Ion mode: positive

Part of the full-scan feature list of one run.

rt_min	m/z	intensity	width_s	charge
4.22	758.568	2.8e3	8	-
4.23	885.696	4.4e3	2	-
4.23	266.174	4.3e3	2	-
4.23	786.594	4.2e3	4	-
4.25	307.179	2.9e3	2	-
4.27	851.866	7.0e3	2	-
4.27	929.494	3.8e3	4	-
4.27	126.994	3.7e3	3	-
4.27	290.075	8.2e3	4	-
4.27	470.136	3.0e3	2	-
4.27	472.134	3.0e3	2	-
4.28	247.244	1.2e4	3	-
4.28	929.127	9.4e3	4	-
4.28	929.312	7.9e3	3	-
4.28	439.160	3.9e3	2	-
4.28	786.582	4.3e3	4	-
4.28	292.073	3.5e3	4	-
4.29	202.217	6.6e3	2	-
4.30	236.999	4.7e3	8	-
4.30	852.120	3.9e3	2	-
4.31	239.966	6.3e3	7	-
4.31	353.230	2.9e3	3	-
4.32	231.910	4.7e3	3	-
4.32	257.975	2.8e3	6	-
4.35	262.239	1.0e4	3	-
4.35	199.184	1.0e4	3	-
4.36	782.579	2.8e3	3	-
4.38	412.284	2.0e4	2	1
4.38	430.293	1.4e4	2	1
4.38	252.636	1.0e4	2	-
4.38	504.265	6.3e3	2	-
4.38	488.295	5.3e3	2	1
4.38	786.599	2.8e3	3	-
4.39	245.138	3.0e3	3	-
4.39	257.975	2.9e3	3	-
4.40	786.591	4.0e3	7	-
4.40	163.074	3.2e3	3	-
4.40	226.215	3.0e3	3	-
4.40	229.127	5.9e3	4	-
4.40	236.999	4.4e3	9	-
4.41	255.010	2.7e3	7	-
4.42	126.989	3.7e3	13	-
4.43	210.185	3.3e3	3	-
4.43	761.586	3.2e3	17	-
4.46	231.907	5.1e3	10	-
4.47	239.969	6.7e3	3	-
4.47	282.907	3.0e3	7	-
4.48	257.975	2.8e3	3	-
4.49	219.899	2.9e3	3	-
4.51	198.942	1.3e4	1	-
4.51	231.910	7.7e3	3	-
4.51	101.950	7.6e3	70	-
4.51	280.099	7.2e3	1	-
4.52	151.035	5.6e3	123	-
4.52	90.526	4.2e3	133	-
4.52	282.903	2.9e3	10	-
4.52	241.976	2.7e3	3	-
4.54	181.122	3.2e3	3	-
4.54	255.013	2.8e3	3	-
4.56	557.218	6.6e3	2	1
4.56	282.907	2.9e3	3	-
4.57	90.507	3.3e3	3	-
4.59	126.990	3.9e3	13	-
4.60	287.173	7.8e3	3	-
4.60	239.969	6.7e3	5	-
4.61	231.907	5.2e3	10	-
4.61	786.595	3.3e3	24	-
4.61	261.110	3.1e3	8	-
4.62	338.176	6.7e3	3	1
4.62	301.075	4.5e3	12	-
4.62	367.135	5.2e3	3	-
4.63	90.507	3.5e3	3	-
4.64	90.527	3.8e3	8	-
4.64	282.907	3.3e3	5	-
4.64	219.896	3.3e3	30	-
4.65	239.966	7.4e3	19	-
4.65	168.024	3.4e3	69	-
4.67	279.092	9.6e3	185	-
4.69	255.942	1.1e4	2	-
4.69	82.014	5.2e3	184	-
4.69	219.899	3.0e3	4	-
4.70	271.188	9.2e3	2	-
4.72	782.565	2.8e3	13	-
4.72	223.063	2.8e3	2	-
4.72	761.586	2.8e3	8	-
4.72	259.124	2.8e3	3	-
4.72	90.507	3.8e3	2	-
4.74	292.153	1.5e4	3	1
4.75	141.000	7.8e3	152	-
4.75	231.910	5.0e3	3	-
4.75	165.046	5.9e3	200	-
4.75	215.092	4.7e3	141	-
4.76	177.953	3.4e3	27	-
4.76	255.010	2.8e3	16	-
4.76	126.990	4.0e3	7	-
4.76	90.526	3.8e3	2	-
4.77	236.999	4.8e3	48	-
4.77	156.041	7.6e3	316	-
4.78	359.290	4.0e3	2	-
4.78	257.975	2.9e3	7	-
4.78	206.189	3.1e3	2	-
4.79	282.907	3.2e3	3	-
4.79	761.584	3.1e3	8	-
4.83	353.156	4.8e3	3	-
4.84	231.910	4.8e3	5	-
4.84	218.151	4.4e3	50	-
4.84	229.142	2.8e3	5	-
4.84	126.993	4.3e3	4	-
4.86	309.131	1.1e4	2	1
4.86	365.276	5.3e3	2	-
4.87	255.157	4.1e3	3	-
4.87	219.896	3.0e3	8	-
4.87	790.555	2.9e3	24	-
4.88	272.936	7.4e3	3	-
4.89	350.140	3.5e3	3	-
4.90	414.299	1.9e4	2	1
4.90	171.141	3.4e3	3	-
4.92	208.943	5.5e3	153	-
4.92	257.975	3.0e3	11	-
4.96	272.933	8.1e3	45	-
4.96	344.218	7.8e3	2	-
4.96	229.139	2.9e3	6	-
4.97	616.175	1.6e4	3	1
4.97	225.911	3.3e3	33	-
4.98	288.291	8.4e3	3	1
4.98	239.966	7.2e3	3	-
4.98	231.907	5.2e3	15	-
4.98	627.532	3.4e3	44	-
4.98	385.305	4.6e3	2	-
4.98	245.080	4.4e3	2	-
5.01	188.919	9.8e3	1	-
5.01	273.955	5.4e3	32	-
5.01	280.096	4.9e3	3	-
5.01	100.111	4.3e3	2	-
5.02	414.298	1.3e4	3	1
5.02	239.969	7.4e3	9	-
5.02	126.993	4.5e3	6	-
5.03	512.333	4.9e3	2	-
5.03	229.143	3.1e3	11	-
5.03	272.260	6.3e3	2	-
5.03	254.249	4.8e3	2	-
5.03	260.238	3.5e3	3	-
5.06	200.238	1.2e4	2	1
5.06	282.907	3.3e3	9	-
5.06	225.911	3.0e3	6	-
5.07	82.014	5.0e3	74	-
5.07	257.975	2.9e3	3	-
5.07	219.899	3.2e3	5	-
5.08	239.966	7.2e3	7	-
5.08	219.896	3.1e3	7	-
5.09	443.234	3.9e3	2	-
5.09	761.592	3.2e3	2	-
5.09	274.185	8.9e3	3	-
5.10	229.139	2.9e3	5	-
5.10	232.927	6.9e3	244	-
5.10	218.151	4.5e3	26	-
5.11	535.205	1.5e4	2	1
5.11	318.106	9.9e3	3	1
5.11	158.961	9.2e3	119	-
5.14	282.903	3.2e3	4	-
5.16	214.252	7.6e3	3	-
5.16	348.990	5.8e3	4	-
5.16	272.936	7.6e3	4	-
5.16	350.987	5.8e3	4	-
5.16	327.008	3.5e3	3	-
5.16	219.896	3.2e3	3	-
5.16	225.911	3.0e3	4	-
5.16	251.000	3.0e3	3	-
5.17	134.117	4.5e3	126	-
5.17	274.185	1.1e4	3	-
5.18	231.910	5.4e3	3	-
5.18	177.954	3.6e3	25	-
5.18	255.945	1.3e4	161	-
5.19	419.240	7.3e3	2	-
5.19	272.933	8.1e3	13	-
5.19	289.104	3.6e3	3	-
5.20	256.299	5.8e3	3	1
5.20	288.287	3.4e3	2	-
5.21	790.556	3.3e3	37	-
5.21	219.899	2.8e3	6	-
5.22	228.270	5.2e3	2	-
5.22	228.267	4.5e3	4	-
5.23	344.281	7.9e3	2	1
5.24	239.966	7.8e3	9	-
5.24	282.903	3.3e3	5	-
5.24	184.003	1.2e4	252	-
5.27	225.914	3.1e3	2	-
5.27	238.216	5.6e3	3	-
5.28	839.258	4.3e3	3	1
5.29	839.661	5.1e3	3	-
5.29	839.458	4.9e3	3	-
5.29	839.858	3.5e3	3	-
5.29	282.907	3.4e3	14	-
5.29	847.056	3.0e3	3	-
5.29	847.253	2.8e3	3	-
5.30	126.990	4.3e3	27	-
5.32	298.275	3.9e3	3	-
5.33	209.190	4.5e3	5	1
5.34	324.236	7.9e3	3	1
5.34	168.027	4.4e3	11	-
5.36	453.176	3.5e3	3	1
5.36	256.954	3.2e3	67	-
5.36	239.969	7.0e3	4	-
5.36	282.903	3.3e3	17	-
5.37	231.907	5.1e3	12	-
5.38	229.139	3.0e3	17	-
5.39	125.086	2.9e3	4	-
5.40	272.933	7.7e3	15	-
5.40	147.035	3.8e3	100	-
5.41	461.271	4.1e3	2	-
5.41	219.899	2.9e3	8	-
5.41	453.169	7.5e3	4	1
5.41	415.211	7.3e3	3	1
5.41	514.319	3.5e3	2	1
5.41	786.602	2.8e3	8	-
5.44	429.368	1.8e4	2	1
5.44	346.198	1.6e4	3	1
5.45	325.138	1.1e4	2	1
5.45	159.077	1.1e4	2	-
5.45	307.128	9.9e3	2	1
5.45	230.122	6.1e3	2	2
5.45	521.217	6.0e3	2	1
5.45	237.002	4.0e3	3	-
5.45	167.549	3.8e3	58	-
5.45	538.202	3.3e3	3	-
5.45	482.323	7.5e3	3	1
5.49	337.233	5.1e3	6	-
5.49	370.295	3.9e3	2	-
5.49	395.325	3.0e3	3	-
5.49	239.969	7.1e3	2	-
5.49	293.210	6.2e3	3	-
5.50	468.308	1.3e4	2	1
5.50	253.633	3.5e3	3	-
5.50	457.231	7.2e3	3	-
5.50	225.090	3.0e3	2	-
5.51	88.953	1.6e4	2	-
5.51	188.919	8.0e3	1	-
5.51	101.950	6.3e3	19	-
5.51	280.098	6.1e3	3	-
5.51	231.908	6.1e3	24	-
5.51	273.955	4.7e3	36	-
5.51	100.113	4.0e3	1	-
5.52	167.012	1.8e4	125	-
5.52	539.209	1.0e4	3	1
5.52	239.966	7.4e3	3	-
5.53	185.115	6.1e3	125	-
5.53	531.266	9.7e3	2	1
5.53	177.955	2.8e3	2	-
5.54	258.278	4.1e3	3	-
5.54	256.171	4.1e3	2	-
5.55	318.300	8.3e3	3	1
5.55	272.200	1.4e4	3	-
5.55	229.139	2.9e3	4	-
5.55	165.986	2.8e3	2	-
5.56	459.376	5.9e3	3	1
5.57	126.989	4.4e3	16	-
5.57	271.171	3.9e3	3	-
5.58	73.532	3.9e3	126	-
5.58	761.592	3.5e3	5	-
5.58	81.521	1.9e4	186	-
5.58	218.151	4.1e3	32	-
5.59	455.385	7.6e3	3	1
5.60	426.260	4.8e3	3	-
5.61	382.316	1.2e4	3	1
5.61	175.132	5.9e3	3	-
5.61	414.755	2.9e3	50	-
5.62	239.966	6.7e3	2	-
5.62	262.637	6.7e3	3	-
5.62	353.079	3.9e3	3	1
5.62	490.291	1.6e4	2	1
5.62	552.260	8.8e3	2	1
5.62	295.606	5.9e3	3	2
5.62	321.134	4.8e3	3	1
5.62	468.530	3.1e3	1	-
5.62	569.251	3.0e3	3	-
5.63	321.129	4.7e3	4	-
5.63	263.198	6.7e3	3	-
5.63	177.954	3.3e3	9	-
5.64	396.315	4.0e3	2	-
5.65	236.999	4.1e3	50	-
5.65	452.273	3.9e3	3	1
5.66	282.903	3.6e3	4	-
5.67	350.254	5.5e3	5	1
5.68	266.641	8.8e3	3	-
5.68	542.321	5.0e3	2	1
5.68	516.305	3.6e3	2	-
5.69	228.267	9.3e3	3	1
5.70	228.270	9.3e3	3	-
5.70	272.933	7.4e3	3	-
5.70	241.175	3.2e3	3	-
5.72	300.289	1.8e4	3	1
5.72	284.292	1.0e4	3	-
5.72	264.268	3.5e3	3	-
5.73	322.274	6.4e3	3	-
5.73	252.269	4.0e3	1	-
5.73	165.990	3.3e3	20	-
5.73	518.324	6.9e3	3	1
5.74	239.969	7.4e3	4	-
5.74	149.060	7.1e3	3	-
5.75	229.142	2.9e3	6	-
5.76	358.167	3.6e3	3	-
5.76	478.297	3.4e3	3	-
5.76	393.262	3.4e3	3	1
5.76	217.107	2.8e3	3	-
5.76	416.337	1.1e4	3	1
5.77	627.533	3.9e3	51	-
5.77	434.266	3.3e3	3	-
5.77	414.758	2.7e3	17	-
5.77	245.615	6.8e3	3	-
5.77	447.180	6.5e3	3	-
5.77	474.255	4.6e3	3	1
5.77	490.223	4.5e3	3	-
5.77	311.258	3.5e3	3	-
5.78	239.966	6.8e3	6	-
5.78	337.104	6.4e3	14	-
5.78	215.092	4.7e3	179	-
5.78	325.198	4.6e3	3	-
5.79	374.320	3.7e3	4	1
5.79	242.282	4.6e3	3	-
5.80	494.551	2.1e4	2	-
5.80	476.314	4.0e3	3	1
5.80	177.954	3.2e3	7	-
5.80	578.275	2.0e4	3	1
5.80	308.617	1.1e4	3	2
5.80	258.650	6.9e3	3	2
5.80	275.644	6.9e3	3	2
5.80	595.268	5.7e3	3	1
5.80	300.629	4.7e3	3	1
5.80	476.308	3.5e3	2	1
5.80	317.109	3.1e3	3	-
5.80	354.280	3.0e3	3	-
5.80	532.274	2.9e3	3	-
5.81	300.624	3.7e3	3	-
5.82	258.278	7.3e3	3	1
5.83	304.300	1.2e4	3	1
5.83	482.324	1.0e4	3	1
5.83	370.356	4.0e3	19	-
5.83	260.641	2.9e3	4	-
5.84	277.236	7.6e3	3	1
5.84	322.295	5.2e3	3	1
5.84	370.352	4.2e3	3	-
5.84	217.107	2.7e3	3	-
5.85	112.978	1.1e4	128	-
5.85	321.263	1.6e4	3	-
5.85	325.197	4.7e3	3	1
5.85	125.086	3.4e3	25	-
5.86	511.156	1.4e4	3	1
5.86	527.131	8.2e3	3	1
5.86	256.299	4.4e3	3	1
5.86	165.986	3.4e3	4	-
5.86	366.322	3.1e3	3	1
5.86	302.213	1.1e4	5	1
5.86	126.989	3.8e3	10	-
5.87	229.139	3.0e3	9	-
5.88	337.275	7.5e3	4	1
5.88	258.623	3.3e3	2	-
5.88	473.196	2.9e3	3	-
5.88	266.641	2.1e4	3	-
5.88	478.293	1.5e4	3	1
5.88	355.208	2.7e3	3	-
5.89	415.353	1.4e4	3	1
5.90	361.271	5.8e3	6	1
5.90	370.357	4.4e3	3	-
5.90	627.540	3.4e3	3	-
5.90	229.142	2.8e3	2	-
5.90	502.292	1.3e4	3	1
5.90	568.342	4.6e3	2	1
5.90	256.954	2.9e3	33	-
5.91	542.321	9.0e3	2	1
5.91	604.291	4.1e3	3	-
5.91	321.622	3.6e3	3	2
5.92	291.646	6.9e3	3	2
5.92	437.190	2.9e3	28	-
5.93	291.196	5.3e3	3	-
5.93	231.910	4.3e3	8	-
5.93	440.275	3.2e3	3	-
5.94	272.936	6.4e3	4	-
5.94	239.966	7.0e3	8	-
5.94	442.353	4.9e3	4	1
5.94	627.531	3.8e3	24	1
5.95	229.142	3.0e3	3	-
5.96	260.641	1.8e4	3	-
5.96	566.275	4.6e3	3	1
5.96	302.614	3.0e3	3	-
5.96	269.643	3.7e3	3	-
5.97	526.292	2.1e4	3	1
5.97	125.085	3.4e3	9	-
5.97	635.252	3.0e3	3	1
5.97	570.278	2.8e3	2	1
5.98	579.292	3.5e3	4	1
5.98	303.647	1.5e4	3	2
5.98	302.214	1.5e4	3	1
5.99	457.224	3.1e3	3	1
5.99	500.273	2.0e4	3	1
5.99	258.623	1.9e4	3	2
5.99	516.240	1.4e4	3	1
5.99	337.272	1.3e4	3	-
5.99	460.280	1.0e4	2	1
5.99	361.272	8.8e3	4	1
5.99	478.514	5.4e3	2	-
